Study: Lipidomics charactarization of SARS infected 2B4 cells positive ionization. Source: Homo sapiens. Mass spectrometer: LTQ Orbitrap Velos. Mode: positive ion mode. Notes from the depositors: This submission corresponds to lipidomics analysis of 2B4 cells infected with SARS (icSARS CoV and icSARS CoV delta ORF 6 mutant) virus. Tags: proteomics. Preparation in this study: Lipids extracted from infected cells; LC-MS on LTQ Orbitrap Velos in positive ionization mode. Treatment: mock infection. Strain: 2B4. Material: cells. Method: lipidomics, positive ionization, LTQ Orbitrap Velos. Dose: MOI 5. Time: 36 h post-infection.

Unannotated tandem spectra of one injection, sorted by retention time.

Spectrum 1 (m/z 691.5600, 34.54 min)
184.012 (100), 185.010 (32), 186.003 (13), 635.444 (3), 673.553 (22)

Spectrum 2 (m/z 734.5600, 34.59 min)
184.014 (100), 184.984 (8), 186.030 (5), 480.391 (8), 549.496 (5), 593.509 (19), 691.472 (9), 716.518 (11)

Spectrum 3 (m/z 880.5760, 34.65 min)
183.981 (93), 538.612 (12), 556.545 (100), 621.547 (32), 695.601 (9), 718.526 (15), 793.568 (23), 821.484 (38), 862.632 (27), 863.741 (7)

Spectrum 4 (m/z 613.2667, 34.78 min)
239.159 (38), 327.215 (13), 339.933 (12), 557.331 (29), 594.828 (8), 596.136 (100), 597.059 (3)

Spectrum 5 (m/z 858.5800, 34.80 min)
183.981 (100), 184.982 (20), 186.031 (5), 207.949 (3), 282.960 (12), 577.563 (4), 599.509 (5), 673.611 (15), 771.507 (7), 840.678 (4)

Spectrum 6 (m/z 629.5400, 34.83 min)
267.203 (5), 271.208 (10), 289.233 (9), 341.281 (100), 342.288 (41), 343.297 (21), 345.267 (25), 555.503 (4), 573.395 (5), 611.472 (7)

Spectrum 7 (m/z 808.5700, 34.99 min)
183.992 (100), 184.962 (19), 185.989 (5), 537.475 (4), 621.432 (4), 649.472 (14), 650.443 (12), 667.600 (6), 678.493 (6), 790.523 (9)

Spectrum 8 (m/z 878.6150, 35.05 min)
536.503 (25), 554.595 (6), 577.579 (8), 578.554 (4), 579.610 (10), 695.542 (17), 819.517 (92), 820.588 (10), 860.617 (100), 861.780 (6)

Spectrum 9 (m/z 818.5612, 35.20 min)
183.979 (91), 522.392 (3), 523.352 (6), 633.600 (100), 759.438 (10), 800.568 (3)

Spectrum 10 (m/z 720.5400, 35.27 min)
183.991 (100), 184.979 (25), 185.996 (10), 359.220 (5), 362.188 (16), 702.526 (7)

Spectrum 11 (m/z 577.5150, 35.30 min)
239.174 (14), 247.200 (6), 265.183 (26), 298.271 (4), 299.267 (4), 321.231 (9), 465.244 (6), 503.466 (6), 521.302 (80), 577.522 (100)

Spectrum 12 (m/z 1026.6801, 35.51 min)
520.578 (5), 521.541 (13), 522.570 (13), 539.343 (4), 540.503 (10), 684.721 (5), 845.709 (4), 863.901 (5), 864.617 (13), 1008.688 (100)
